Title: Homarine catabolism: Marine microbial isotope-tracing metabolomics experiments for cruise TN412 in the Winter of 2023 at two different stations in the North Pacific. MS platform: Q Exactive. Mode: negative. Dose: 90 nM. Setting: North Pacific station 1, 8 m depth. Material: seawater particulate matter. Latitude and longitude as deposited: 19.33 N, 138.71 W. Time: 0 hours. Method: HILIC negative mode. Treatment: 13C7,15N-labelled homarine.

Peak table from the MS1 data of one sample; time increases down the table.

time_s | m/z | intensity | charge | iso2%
1419 | 158.072 | 3.2e4 | - | -
1420 | 61.004 | 6.7e4 | - | -
1420 | 171.138 | 6.5e4 | - | -
1420 | 255.901 | 5.0e4 | - | -
1420 | 472.841 | 4.9e4 | - | -
1421 | 434.844 | 8.7e4 | - | -
1421 | 99.044 | 4.4e4 | - | -
1421 | 93.019 | 3.5e4 | - | -
1422 | 61.027 | 7.6e4 | - | -
1422 | 199.170 | 3.5e4 | - | -
1423 | 107.043 | 2.3e5 | - | -
1423 | 143.035 | 5.1e4 | - | -
1423 | 107.060 | 3.7e4 | - | -
1424 | 179.057 | 2.2e5 | - | -
1424 | 177.078 | 2.0e5 | - | -
1424 | 168.077 | 7.6e4 | - | -
1424 | 500.816 | 6.9e4 | - | -
1424 | 147.056 | 6.7e4 | - | -
1424 | 78.918 | 5.5e4 | - | -
1424 | 157.061 | 4.2e4 | - | -
1424 | 216.052 | 4.0e4 | - | -
1424 | 183.067 | 3.8e4 | - | -
1424 | 103.039 | 3.6e4 | - | -
1425 | 214.081 | 1.1e5 | - | -
1425 | 171.041 | 5.2e4 | - | -
1425 | 240.950 | 4.6e4 | - | -
1425 | 406.869 | 3.1e4 | - | -
1426 | 151.062 | 1.1e5 | - | -
1426 | 216.089 | 9.7e4 | - | -
1426 | 220.084 | 6.4e4 | - | -
1426 | 96.044 | 6.3e4 | - | -
1426 | 176.082 | 5.3e4 | - | -
1426 | 376.879 | 5.1e4 | - | -
1426 | 176.065 | 3.4e4 | - | -
1427 | 116.024 | 1.8e5 | - | -
1427 | 171.067 | 1.5e5 | - | -
1427 | 129.091 | 1.2e5 | - | -
1427 | 96.056 | 1.2e5 | - | -
1427 | 123.030 | 9.2e4 | - | -
1427 | 117.019 | 8.9e4 | - | -
1427 | 138.019 | 7.2e4 | - | -
1427 | 228.089 | 6.6e4 | - | -
1427 | 138.038 | 6.0e4 | - | -
1427 | 207.052 | 5.5e4 | - | -
1427 | 174.030 | 5.4e4 | - | -
1427 | 106.016 | 5.2e4 | - | -
1427 | 122.071 | 4.2e4 | - | -
1427 | 112.014 | 4.2e4 | - | -
1427 | 165.066 | 4.1e4 | - | -
1427 | 195.052 | 4.1e4 | - | -
1427 | 118.004 | 3.5e4 | - | -
1428 | 188.057 | 9.9e4 | - | -
1428 | 394.851 | 9.7e4 | - | -
1428 | 117.045 | 8.9e4 | - | -
1428 | 61.036 | 8.6e4 | - | -
1428 | 207.088 | 7.7e4 | - | -
1428 | 209.068 | 7.7e4 | - | -
1428 | 176.057 | 7.3e4 | - | -
1428 | 200.057 | 6.5e4 | - | -
1428 | 142.025 | 4.2e4 | - | -
1428 | 248.079 | 4.1e4 | - | -
1428 | 229.073 | 4.1e4 | - | -
1429 | 108.044 | 7.0e4 | - | -
1429 | 196.072 | 6.8e4 | - | -
1429 | 135.038 | 6.6e4 | - | -
1429 | 336.889 | 5.5e4 | - | -
1429 | 184.062 | 5.1e4 | - | -
1429 | 167.065 | 4.2e4 | - | -
1429 | 99.925 | 3.5e4 | - | -
1430 | 115.039 | 1.6e5 | - | -
1430 | 214.081 | 1.3e5 | - | -
1430 | 344.878 | 1.1e5 | - | -
1430 | 210.059 | 9.2e4 | - | -
1430 | 217.073 | 7.9e4 | - | -
1430 | 173.083 | 7.1e4 | - | -
1430 | 119.060 | 6.5e4 | - | -
1431 | 124.039 | 7.8e4 | - | -
1431 | 103.003 | 5.2e4 | - | -
1431 | 95.060 | 4.9e4 | - | -
1431 | 215.057 | 4.5e4 | - | -
1431 | 120.027 | 3.6e4 | - | -
1431 | 196.062 | 3.5e4 | - | -
1431 | 231.089 | 3.3e4 | - | -
1432 | 438.866 | 9.8e4 | - | -
1432 | 135.067 | 6.0e4 | - | -
1432 | 93.045 | 6.0e4 | - | -
1432 | 366.886 | 5.4e4 | - | -
1432 | 258.910 | 4.6e4 | - | -
1432 | 185.083 | 4.4e4 | - | -
1432 | 137.940 | 4.2e4 | - | -
1433 | 116.024 | 2.0e5 | - | -
1433 | 397.860 | 1.2e5 | - | -
1433 | 311.892 | 9.4e4 | - | -
1433 | 219.088 | 7.1e4 | - | -
1433 | 61.017 | 7.1e4 | - | -
1433 | 80.916 | 7.1e4 | - | -
1433 | 386.881 | 6.6e4 | - | -
1433 | 191.093 | 6.0e4 | - | -
1433 | 188.046 | 5.3e4 | - | -
1433 | 203.093 | 5.3e4 | - | -
1433 | 125.071 | 4.6e4 | - | -
1433 | 151.014 | 4.5e4 | - | -
1433 | 64.018 | 4.5e4 | - | -
1433 | 139.062 | 4.4e4 | - | -
1433 | 147.019 | 3.9e4 | - | -
1433 | 119.043 | 3.4e4 | - | -
1433 | 174.041 | 3.4e4 | - | -
1433 | 219.052 | 3.2e4 | - | -
1433 | 205.073 | 1.6e5 | - | -
1433 | 417.856 | 1.3e5 | - | -
1433 | 399.871 | 1.1e5 | - | -
1433 | 478.858 | 9.6e4 | - | -
1433 | 379.875 | 8.8e4 | - | -
1433 | 333.899 | 8.0e4 | - | -
1433 | 142.061 | 8.0e4 | - | -
1433 | 158.046 | 6.9e4 | - | -
1433 | 161.083 | 5.1e4 | - | -
1433 | 113.023 | 5.0e4 | - | -
1433 | 112.998 | 5.0e4 | - | -
1433 | 174.078 | 4.5e4 | - | -
1433 | 151.070 | 4.1e4 | - | -
1433 | 93.020 | 4.0e4 | - | -
1433 | 195.088 | 3.9e4 | - | -
1434 | 61.998 | 1.2e5 | - | -
1434 | 364.874 | 9.4e4 | - | -
1434 | 419.867 | 8.1e4 | - | -
1434 | 558.819 | 7.6e4 | - | -
1434 | 192.077 | 7.4e4 | - | -
1434 | 470.838 | 4.8e4 | - | -
1434 | 103.029 | 4.6e4 | - | -
1434 | 228.070 | 4.5e4 | - | -
1434 | 143.035 | 4.3e4 | - | -
1435 | 73.028 | 2.0e5 | - | -
1435 | 485.839 | 8.9e4 | - | -
1435 | 346.889 | 6.8e4 | - | -
1435 | 223.083 | 5.9e4 | - | -
1436 | 100.003 | 2.2e5 | - | -
1436 | 505.835 | 1.2e5 | - | -
1436 | 147.030 | 1.1e5 | - | -
1436 | 165.041 | 1.0e5 | - | -
1436 | 452.853 | 1.0e5 | - | -
1436 | 116.034 | 1.0e5 | - | -
1436 | 186.078 | 1.0e5 | - | -
1436 | 170.056 | 9.0e4 | - | -
1436 | 221.068 | 8.5e4 | - | -
1436 | 538.822 | 8.4e4 | - | -
1436 | 450.843 | 7.5e4 | - | -
1436 | 163.051 | 7.1e4 | - | -
1436 | 160.062 | 7.1e4 | - | -
1436 | 130.014 | 6.6e4 | - | -
1436 | 119.035 | 6.0e4 | - | -
1436 | 157.061 | 5.7e4 | - | -
1436 | 198.078 | 5.5e4 | - | -
1436 | 126.066 | 5.5e4 | - | -
1436 | 162.078 | 5.4e4 | - | -
1436 | 117.030 | 5.0e4 | - | -
1436 | 88.039 | 4.3e4 | - | -
1436 | 87.027 | 4.1e4 | - | -
1436 | 204.052 | 4.1e4 | - | -
1437 | 87.019 | 1.5e5 | - | -
1437 | 172.062 | 8.1e4 | - | -
1437 | 115.029 | 6.8e4 | - | -
1437 | 96.027 | 6.7e4 | - | -
1437 | 503.825 | 6.6e4 | - | -
1437 | 178.073 | 5.9e4 | - | -
1437 | 244.084 | 5.7e4 | - | -
1437 | 523.820 | 5.5e4 | - | -
1437 | 204.089 | 5.1e4 | - | -
1437 | 165.049 | 5.0e4 | - | -
1437 | 114.038 | 4.4e4 | - | -
1437 | 83.000 | 4.4e4 | - | -
1437 | 165.066 | 4.2e4 | - | -
1437 | 227.058 | 4.2e4 | - | -
1437 | 151.025 | 4.1e4 | - | -
1440 | 162.030 | 1.2e5 | - | -
1440 | 124.001 | 4.3e4 | - | -
1441 | 172.051 | 7.5e4 | - | -
1441 | 84.044 | 5.2e4 | - | -
1442 | 132.019 | 1.2e5 | - | -
1442 | 754.082 | 1.1e5 | - | -
1442 | 178.975 | 6.9e4 | - | -
1442 | 160.964 | 6.4e4 | - | -
1442 | 185.046 | 5.8e4 | - | -
1443 | 168.041 | 1.5e5 | - | -
1443 | 108.027 | 8.7e4 | - | -
1443 | 96.032 | 8.4e4 | - | -
1443 | 90.019 | 6.7e4 | - | -
1443 | 102.055 | 6.6e4 | - | -
1443 | 99.027 | 6.4e4 | - | -
1443 | 61.004 | 6.1e4 | - | -
1444 | 94.004 | 2.2e5 | - | -
1444 | 177.041 | 1.4e5 | - | -
1444 | 180.077 | 1.1e5 | - | -
1444 | 169.061 | 6.4e4 | - | -
1444 | 153.066 | 5.7e4 | - | -
1445 | 201.078 | 1.2e5 | - | -
1446 | 134.985 | 1.4e5 | - | -
1446 | 107.037 | 9.6e4 | - | -
1447 | 115.014 | 1.5e5 | - | -
1447 | 134.071 | 1.3e5 | - | -
1448 | 200.957 | 2.4e5 | - | -
1448 | 100.039 | 1.9e5 | - | -
1448 | 174.067 | 1.5e5 | - | -
1448 | 61.036 | 1.4e5 | - | -
1448 | 202.073 | 1.4e5 | - | -
1448 | 108.056 | 1.1e5 | - | -
1448 | 185.971 | 1.1e5 | - | -
1448 | 91.021 | 2.3e5 | - | -
1448 | 143.107 | 2.0e5 | - | -
1448 | 137.046 | 2.0e5 | - | -
1448 | 101.035 | 1.7e5 | - | -
1449 | 266.929 | 2.4e5 | - | -
1449 | 102.019 | 1.6e5 | - | -
1449 | 366.885 | 1.5e5 | - | -
1450 | 79.029 | 2.1e5 | - | -
1450 | 182.056 | 1.7e5 | - | -
1450 | 203.057 | 1.6e5 | - | -
1450 | 158.035 | 1.5e5 | - | -
1451 | 155.045 | 2.2e5 | - | -
1451 | 135.056 | 2.0e5 | - | -
1451 | 129.030 | 1.7e5 | - | -
1452 | 153.030 | 1.9e5 | - | -
1453 | 104.024 | 2.2e5 | - | -
1453 | 147.067 | 2.1e5 | - | -
1453 | 397.860 | 1.8e5 | - | -
1454 | 84.027 | 2.0e5 | - | -
1454 | 123.706 | 1.4e5 | - | -
1455 | 87.008 | 2.2e5 | - | -
1455 | 214.080 | 1.9e5 | - | -
1456 | 167.046 | 2.2e5 | - | -
1457 | 386.881 | 2.1e5 | - | -
1459 | 123.752 | 2.2e5 | - | -
1461 | 73.028 | 2.3e5 | - | -
1462 | 81.990 | 1.7e5 | - | -
1463 | 193.073 | 2.3e5 | - | -
1464 | 147.067 | 2.4e5 | - | -
1466 | 89.013 | 2.0e5 | - | -
1470 | 146.979 | 2.0e5 | - | -
1474 | 185.971 | 2.1e5 | - | -
1475 | 104.024 | 1.8e5 | - | -
1476 | 485.854 | 1.9e5 | - | -
1479 | 266.929 | 2.2e5 | - | -
1479 | 115.014 | 2.2e5 | - | -
1481 | 155.045 | 2.3e5 | - | -
1481 | 372.894 | 1.5e5 | - | -
1481 | 386.882 | 1.3e5 | - | -
1481 | 134.071 | 1.1e5 | - | -
1482 | 88.039 | 1.1e5 | - | -
1482 | 177.947 | 9.5e4 | - | -
1483 | 124.971 | 2.2e5 | - | -
1483 | 306.922 | 1.3e5 | - | -
1485 | 328.880 | 9.5e4 | - | -
1485 | 366.885 | 8.0e4 | - | -
1486 | 61.017 | 1.5e5 | - | -
1486 | 332.901 | 1.3e5 | - | -
1486 | 283.265 | 9.1e4 | - | -
1488 | 222.915 | 1.5e5 | - | -
1488 | 146.986 | 6.9e4 | - | -
1488 | 196.935 | 4.8e4 | - | -
1489 | 212.958 | 5.2e4 | - | -
1490 | 61.004 | 5.1e4 | - | -
1491 | 124.001 | 5.9e4 | - | -
1493 | 106.016 | 4.7e4 | - | -
1494 | 117.091 | 4.2e4 | - | -
1494 | 160.964 | 3.7e4 | - | -
1495 | 375.869 | 1.1e5 | - | -
1495 | 63.999 | 7.5e4 | - | -
1495 | 74.993 | 5.6e4 | - | -
1496 | 174.078 | 4.4e4 | - | -
1497 | 102.019 | 2.3e5 | - | -
1497 | 112.003 | 2.2e5 | - | -
1497 | 128.034 | 2.2e5 | - | -
1497 | 101.035 | 2.0e5 | - | -
1497 | 165.041 | 1.8e5 | - | -
1497 | 102.055 | 8.2e4 | - | -
1498 | 117.020 | 1.5e5 | - | -
